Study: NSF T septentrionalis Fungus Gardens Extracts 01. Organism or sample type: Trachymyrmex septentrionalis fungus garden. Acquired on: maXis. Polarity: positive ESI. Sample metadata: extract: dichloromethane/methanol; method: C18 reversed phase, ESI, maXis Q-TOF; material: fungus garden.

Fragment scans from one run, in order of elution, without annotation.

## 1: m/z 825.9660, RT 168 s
277.9954 | 19; 278.8839 | 17; 295.1897 | 11;
343.9872 | 18; 461.0111 | 8; 495.9562 | 11;
507.4931 | 7; 511.0924 | 9; 525.9075 | 7;
534.0251 | 13; 537.0875 | 9; 537.8054 | 16;
574.9602 | 8; 615.6819 | 12; 620.0258 | 15;
624.8436 | 18; 633.4695 | 14; 656.6438 | 7;
660.7827 | 8; 673.0020 | 9; 690.6002 | 13;
697.7278 | 16; 697.9556 | 9; 713.3256 | 11;
729.0154 | 14; 747.0090 | 7; 785.9257 | 16;
825.9601 | 100

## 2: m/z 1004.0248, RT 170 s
188.0758 | 16; 433.1051 | 17; 456.8754 | 20;
472.1210 | 9; 523.8305 | 9; 571.6516 | 12;
609.9674 | 11; 643.1652 | 15; 685.0591 | 9;
719.8231 | 10; 730.0590 | 9; 735.9148 | 8;
740.7443 | 9; 744.2529 | 12; 750.8615 | 9;
762.9294 | 14; 763.9707 | 9; 769.3533 | 14;
796.4488 | 11; 814.2189 | 11; 815.6939 | 10;
828.9566 | 10; 921.9932 | 23; 941.0052 | 13;
943.9825 | 100; 944.9996 | 10; 946.0028 | 8;
998.9999 | 11

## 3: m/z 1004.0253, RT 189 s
277.1578 | 6; 372.9896 | 10; 427.9798 | 6;
439.9661 | 8; 447.8683 | 8; 492.0230 | 8;
522.3844 | 7; 522.8270 | 9; 578.2281 | 10;
594.6798 | 7; 602.8027 | 6; 658.9716 | 6;
673.7615 | 11; 730.9945 | 7; 766.8576 | 7;
774.9561 | 8; 786.6389 | 9; 808.6255 | 6;
821.1682 | 8; 843.0253 | 7; 869.1453 | 6;
886.7786 | 8; 922.0129 | 19; 922.0696 | 8;
943.9839 | 100; 945.0221 | 17; 988.4094 | 6;
1000.3676 | 10

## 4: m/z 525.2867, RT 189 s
240.1285 | 12; 245.0682 | 10; 259.0099 | 8;
325.1137 | 10; 330.0653 | 9; 362.8557 | 8;
363.0257 | 12; 373.1707 | 7; 375.0221 | 8;
378.1441 | 5; 382.0712 | 7; 407.0826 | 10;
408.3649 | 13; 415.1954 | 13; 420.9008 | 5;
427.9801 | 13; 432.9475 | 12; 442.3208 | 10;
475.0557 | 10; 477.0997 | 12; 504.0758 | 14;
510.8692 | 10; 525.2889 | 100

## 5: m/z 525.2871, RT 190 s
231.9618 | 12; 234.0960 | 5; 245.0387 | 7;
250.1937 | 8; 250.9497 | 5; 251.0950 | 6;
251.2505 | 7; 270.1446 | 11; 279.9859 | 15;
308.1129 | 8; 341.2360 | 15; 355.0041 | 9;
378.8770 | 15; 378.9359 | 6; 382.0657 | 27;
394.0332 | 16; 398.2354 | 9; 411.4568 | 13;
447.0781 | 7; 453.0065 | 8; 485.1495 | 16;
510.9899 | 15; 525.2847 | 100

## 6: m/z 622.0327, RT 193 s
296.1930 | 14; 331.9585 | 12; 344.9857 | 9;
384.7848 | 11; 390.0765 | 8; 395.9677 | 11;
405.1662 | 13; 410.8172 | 7; 412.8825 | 21;
414.9249 | 8; 420.8594 | 7; 434.1751 | 18;
434.6854 | 9; 443.7757 | 7; 457.9819 | 10;
458.0484 | 14; 475.9811 | 7; 505.0601 | 10;
510.9342 | 12; 520.0200 | 7; 526.1574 | 20;
540.0103 | 16; 541.0001 | 7; 558.0212 | 12;
558.8714 | 5; 585.0682 | 9; 589.1856 | 8;
622.0321 | 100

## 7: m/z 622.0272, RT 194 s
245.1469 | 14; 309.1285 | 9; 317.0949 | 13;
370.9932 | 17; 373.0369 | 9; 377.6545 | 19;
382.8901 | 10; 393.0129 | 11; 393.9735 | 9;
405.8221 | 7; 427.0522 | 14; 462.3336 | 5;
465.0432 | 12; 471.9419 | 15; 474.8890 | 11;
475.9968 | 14; 477.9955 | 22; 489.9211 | 8;
491.8404 | 9; 496.1306 | 13; 507.7295 | 15;
514.9936 | 9; 529.0657 | 10; 535.5216 | 14;
540.0112 | 23; 553.1179 | 6; 620.2192 | 12;
622.0332 | 100

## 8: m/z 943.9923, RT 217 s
201.1591 | 7; 339.1080 | 8; 415.9890 | 18;
419.1024 | 16; 421.0241 | 14; 421.4560 | 7;
424.4822 | 9; 444.1255 | 7; 498.5107 | 11;
578.0880 | 7; 581.2903 | 7; 586.9229 | 8;
637.1773 | 7; 692.6947 | 7; 705.8224 | 7;
735.9351 | 6; 739.0103 | 11; 747.8116 | 8;
763.1585 | 8; 763.9614 | 6; 777.0958 | 7;
795.7471 | 10; 805.1933 | 11; 832.6855 | 6;
838.7534 | 5; 902.0218 | 5; 922.0139 | 6;
943.9913 | 100

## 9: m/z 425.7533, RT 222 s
189.1855 | 73; 208.0995 | 32; 212.0503 | 46;
224.1257 | 73; 226.8604 | 40; 248.0061 | 78;
265.1793 | 69; 310.7921 | 41; 323.1503 | 67;
324.1308 | 49; 354.2973 | 66; 357.2296 | 48;
366.0057 | 58; 373.9500 | 67; 379.1985 | 59;
386.9842 | 39; 390.8022 | 70; 403.1971 | 56;
403.2327 | 100; 404.2032 | 25; 410.1550 | 62;
423.3251 | 53

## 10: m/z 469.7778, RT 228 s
233.0716 | 44; 255.0832 | 71; 264.9412 | 55;
307.1076 | 88; 322.9750 | 42; 339.1096 | 27;
349.9849 | 60; 350.9576 | 37; 362.9084 | 94;
375.2066 | 100; 388.9746 | 33; 395.2228 | 47;
396.9776 | 28; 399.1751 | 48; 424.1864 | 78;
449.1175 | 87

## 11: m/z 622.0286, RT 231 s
180.0733 | 18; 212.9670 | 21; 220.0759 | 14;
231.0184 | 14; 232.9190 | 15; 245.1175 | 15;
278.0317 | 18; 282.9622 | 10; 286.9802 | 11;
320.1691 | 19; 320.9389 | 14; 323.1939 | 17;
352.8808 | 15; 353.9936 | 20; 358.0184 | 16;
382.9325 | 14; 386.2297 | 18; 415.1238 | 21;
434.8984 | 15; 436.9668 | 16; 441.1889 | 12;
492.9251 | 14; 496.8391 | 15; 505.0217 | 11;
540.0027 | 10; 544.8508 | 12; 548.2817 | 12;
622.0270 | 100

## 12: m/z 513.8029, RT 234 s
213.1485 | 67; 263.1060 | 62; 265.1546 | 71;
268.0750 | 45; 295.0689 | 71; 339.0008 | 60;
341.0130 | 45; 347.1853 | 79; 372.9893 | 62;
386.0797 | 100; 386.8802 | 54; 387.8516 | 77;
399.0072 | 45; 402.9849 | 64; 435.2495 | 50;
446.1675 | 50; 451.0773 | 76; 453.2219 | 61;
464.1129 | 44; 481.0294 | 58; 499.1197 | 49

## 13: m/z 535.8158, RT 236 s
177.1166 | 96; 188.1027 | 77; 196.0587 | 61;
239.0664 | 51; 240.9878 | 56; 287.1459 | 62;
322.0661 | 55; 323.1966 | 65; 347.9316 | 79;
351.1095 | 58; 360.0470 | 65; 371.9178 | 85;
390.9131 | 63; 390.9617 | 52; 394.0320 | 100;
395.9755 | 90; 399.1983 | 55; 405.0385 | 78;
407.0090 | 66; 410.0434 | 59; 411.2844 | 86;
420.2129 | 77; 441.1065 | 48; 445.1254 | 60;
474.8751 | 53; 491.8848 | 60; 518.2150 | 56;
533.9249 | 58

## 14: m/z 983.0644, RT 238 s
250.7940 | 10; 253.1056 | 15; 257.0780 | 9;
290.1425 | 7; 434.3680 | 9; 503.1162 | 9;
577.4759 | 12; 613.9919 | 8; 631.1118 | 9;
639.4059 | 7; 652.7556 | 8; 676.9728 | 7;
734.8258 | 8; 740.7290 | 10; 797.1575 | 7;
807.9951 | 7; 808.2267 | 7; 812.6455 | 11;
814.7792 | 7; 821.8107 | 7; 836.7710 | 9;
850.9332 | 9; 857.2379 | 11; 901.0181 | 7;
910.2404 | 7; 922.0082 | 100; 923.0271 | 12;
943.9826 | 7

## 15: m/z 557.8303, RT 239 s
175.0965 | 76; 178.1216 | 73; 260.9894 | 84;
266.9434 | 46; 270.9434 | 64; 309.0878 | 87;
327.1979 | 90; 358.4025 | 49; 372.9270 | 57;
375.0984 | 100; 375.1914 | 59; 393.0371 | 73;
413.0857 | 73; 414.9399 | 58; 430.2697 | 65;
434.2042 | 54; 438.9364 | 46; 443.9279 | 56;
448.1397 | 87; 464.8105 | 56; 477.6588 | 49;
487.0710 | 61; 493.0154 | 45; 509.9689 | 50;
528.2268 | 54; 537.1926 | 46; 539.1682 | 77

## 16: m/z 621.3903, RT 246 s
244.1188 | 52; 247.0825 | 54; 295.1325 | 70;
301.1472 | 76; 305.1426 | 57; 334.7305 | 55;
343.0949 | 56; 371.9821 | 54; 372.9472 | 75;
374.8237 | 60; 377.9767 | 98; 382.9824 | 70;
390.8590 | 57; 391.4141 | 79; 413.9818 | 95;
435.8087 | 61; 439.5239 | 58; 450.8006 | 55;
462.3883 | 86; 470.8353 | 57; 471.5632 | 59;
474.2246 | 100; 482.2597 | 57; 482.9532 | 80;
549.0450 | 62; 549.1463 | 62; 566.2534 | 51;
582.6116 | 85

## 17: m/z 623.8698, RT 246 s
189.0893 | 12; 287.1425 | 5; 312.1062 | 8;
317.1205 | 6; 321.2072 | 7; 352.8821 | 6;
354.8787 | 10; 374.9500 | 6; 399.8499 | 9;
400.9351 | 6; 414.9244 | 10; 417.9829 | 6;
425.7208 | 9; 448.4628 | 8; 460.8289 | 8;
469.4413 | 6; 488.0094 | 9; 499.2059 | 7;
509.1943 | 6; 519.1157 | 8; 539.9934 | 14;
543.6898 | 8; 553.2628 | 8; 563.2568 | 8;
591.0975 | 6; 606.2670 | 7; 622.0233 | 100;
622.1975 | 7

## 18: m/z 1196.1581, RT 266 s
260.9525 | 12; 275.1636 | 100; 277.1390 | 10;
292.0740 | 6; 337.1039 | 7; 355.1129 | 7;
385.2230 | 7; 527.2585 | 9; 587.5938 | 11;
602.3622 | 12; 757.5938 | 7; 790.8168 | 6;
802.2371 | 10; 826.6603 | 17; 829.7828 | 12;
873.0363 | 9; 889.1061 | 10; 892.7390 | 6;
906.4953 | 8; 910.2089 | 9; 944.9813 | 7;
1015.5994 | 7; 1017.1350 | 6; 1019.1072 | 7;
1042.3710 | 7; 1051.4342 | 7; 1076.8363 | 6;
1155.3900 | 8

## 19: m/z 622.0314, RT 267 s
210.9973 | 8; 248.8568 | 8; 287.1521 | 9;
307.9562 | 9; 332.9717 | 14; 333.0192 | 10;
338.1076 | 5; 392.9706 | 11; 393.2067 | 5;
393.9617 | 7; 401.0214 | 12; 408.2668 | 7;
417.9358 | 9; 455.8485 | 9; 455.9923 | 11;
498.5309 | 8; 515.1946 | 8; 523.1475 | 7;
525.1349 | 8; 541.0148 | 7; 551.2065 | 11;
567.2933 | 18; 572.7152 | 4; 574.9992 | 6;
579.4773 | 8; 602.4661 | 7; 622.0302 | 100

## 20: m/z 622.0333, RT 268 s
232.8784 | 8; 239.1454 | 8; 246.8888 | 13;
310.0866 | 9; 327.2195 | 15; 333.9327 | 13;
339.9222 | 11; 376.0262 | 12; 382.8252 | 10;
412.9817 | 11; 419.1570 | 16; 450.0131 | 10;
455.1026 | 10; 457.0003 | 10; 462.9539 | 9;
477.9865 | 9; 482.8213 | 11; 499.1284 | 18;
500.9058 | 10; 501.1121 | 9; 511.9136 | 11;
518.7415 | 8; 539.9867 | 9; 548.0935 | 9;
565.0247 | 12; 585.9241 | 15; 603.1377 | 9;
622.0302 | 100

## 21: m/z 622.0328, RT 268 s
196.1170 | 9; 231.1389 | 14; 298.9173 | 8;
304.8238 | 7; 330.8952 | 10; 362.1406 | 11;
369.0974 | 11; 377.1476 | 15; 377.2046 | 10;
382.0695 | 7; 390.9585 | 9; 397.9927 | 19;
411.0077 | 10; 414.9727 | 11; 423.0884 | 12;
427.8498 | 12; 455.9909 | 10; 457.4594 | 9;
461.5652 | 12; 477.9966 | 17; 496.1215 | 10;
500.0531 | 9; 508.0492 | 11; 510.9421 | 7;
537.9956 | 9; 549.7670 | 11; 558.0098 | 7;
622.0271 | 100

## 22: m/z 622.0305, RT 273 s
234.1261 | 10; 237.0735 | 17; 263.2011 | 9;
275.0752 | 12; 339.2232 | 11; 363.0026 | 13;
367.0487 | 8; 390.9398 | 11; 398.7605 | 14;
402.8699 | 15; 419.8758 | 13; 422.7104 | 12;
439.2370 | 12; 454.9519 | 8; 455.9768 | 14;
463.0062 | 13; 464.8427 | 10; 475.7944 | 17;
478.8839 | 15; 512.1322 | 14; 521.0596 | 20;
529.2563 | 14; 540.0060 | 15; 560.0925 | 9;
569.0441 | 10; 570.8981 | 10; 607.1077 | 10;
622.0272 | 100

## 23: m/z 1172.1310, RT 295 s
166.0890 | 22; 214.9931 | 11; 232.1319 | 23;
251.1222 | 100; 268.9620 | 15; 290.7977 | 16;
507.2638 | 11; 523.2574 | 12; 640.6521 | 11;
654.9632 | 12; 676.9575 | 11; 711.0089 | 11;
732.0984 | 19; 744.9053 | 21; 755.9778 | 12;
818.7385 | 11; 821.5476 | 12; 849.0367 | 17;
862.2169 | 13; 878.9664 | 11; 879.5794 | 17;
935.0269 | 13; 943.9937 | 36; 944.0180 | 44;
1009.0842 | 14; 1010.6147 | 12; 1100.5292 | 13;
1157.8240 | 16

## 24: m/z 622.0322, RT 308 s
233.0942 | 7; 250.0463 | 5; 297.2240 | 8;
328.1993 | 7; 374.3716 | 9; 455.9838 | 10;
468.7665 | 5; 473.5302 | 11; 475.0859 | 7;
486.9283 | 5; 491.0800 | 8; 510.7266 | 8;
513.0146 | 11; 524.1890 | 7; 531.2153 | 6;
540.0309 | 29; 553.9844 | 12; 558.0032 | 7;
558.0396 | 5; 602.2913 | 5; 622.0235 | 100

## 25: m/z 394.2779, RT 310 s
202.1019 | 8; 214.1517 | 5; 226.8821 | 14;
232.1685 | 100; 232.8305 | 6; 233.1743 | 8;
248.0394 | 10; 253.9123 | 13; 256.1389 | 11;
265.1625 | 7; 268.1244 | 8; 268.9969 | 9;
271.8912 | 13; 293.0626 | 8; 307.1272 | 6;
318.9617 | 8; 320.8288 | 7; 356.9889 | 10;
385.0054 | 8

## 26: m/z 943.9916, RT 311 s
177.0632 | 9; 250.1124 | 12; 267.0752 | 7;
363.9715 | 10; 413.0612 | 9; 446.4124 | 10;
532.8276 | 8; 539.7895 | 8; 572.1595 | 11;
617.8264 | 12; 682.6301 | 7; 686.6893 | 16;
702.7711 | 9; 706.9120 | 10; 714.1276 | 7;
729.0582 | 8; 751.9224 | 11; 764.8508 | 7;
768.7929 | 10; 778.6890 | 9; 791.9331 | 7;
803.5611 | 9; 807.9910 | 14; 809.7070 | 8;
864.4521 | 9; 910.4575 | 11; 922.0468 | 9;
944.0015 | 100

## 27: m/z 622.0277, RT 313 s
230.0863 | 10; 237.8891 | 10; 246.9220 | 8;
260.9394 | 10; 294.0522 | 10; 321.2018 | 7;
339.1770 | 10; 341.1787 | 9; 354.9773 | 13;
391.1792 | 14; 392.0100 | 9; 412.9801 | 10;
413.0113 | 10; 413.1261 | 9; 414.8151 | 7;
425.1506 | 7; 426.8888 | 10; 449.1968 | 8;
481.8060 | 14; 489.9812 | 13; 513.9598 | 8;
525.9203 | 6; 535.0128 | 8; 539.0415 | 5;
540.0041 | 6; 561.2503 | 13; 599.0009 | 5;
622.0326 | 100

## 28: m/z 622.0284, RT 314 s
209.1170 | 23; 229.9869 | 10; 257.2151 | 16;
273.0584 | 16; 284.9367 | 15; 343.0376 | 10;
365.8629 | 12; 370.8947 | 17; 376.7844 | 9;
378.7395 | 12; 393.9837 | 10; 395.8550 | 10;
410.8720 | 12; 418.8773 | 9; 422.1641 | 8;
428.8069 | 22; 432.9815 | 12; 444.7633 | 10;
446.2635 | 8; 469.1802 | 10; 479.9218 | 13;
521.0630 | 13; 540.0096 | 16; 542.9225 | 12;
565.0976 | 11; 580.1633 | 11; 587.7283 | 16;
622.0279 | 100

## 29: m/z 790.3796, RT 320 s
221.0927 | 2; 233.0760 | 2; 265.1168 | 2;
267.1223 | 56; 268.1270 | 4; 269.1349 | 2;
281.0999 | 7; 346.1242 | 2; 387.1786 | 100;
388.1852 | 24; 389.1783 | 4; 404.2055 | 4;
409.1608 | 89; 410.1620 | 3

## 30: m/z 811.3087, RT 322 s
193.1193 | 10; 310.9373 | 13; 373.0266 | 9;
392.9233 | 10; 407.0648 | 9; 409.1601 | 29;
425.1327 | 100; 426.1404 | 43; 427.0938 | 9;
427.1418 | 20; 428.1397 | 9; 428.7451 | 9;
498.2835 | 9; 514.9139 | 13; 519.1816 | 12;
570.8256 | 10; 597.0169 | 11; 624.9934 | 15;
629.2032 | 10; 636.7197 | 13; 666.9954 | 14;
708.3923 | 16; 736.0073 | 9; 741.4042 | 10;
743.9039 | 9; 773.1299 | 12; 781.9068 | 11;
795.3323 | 9
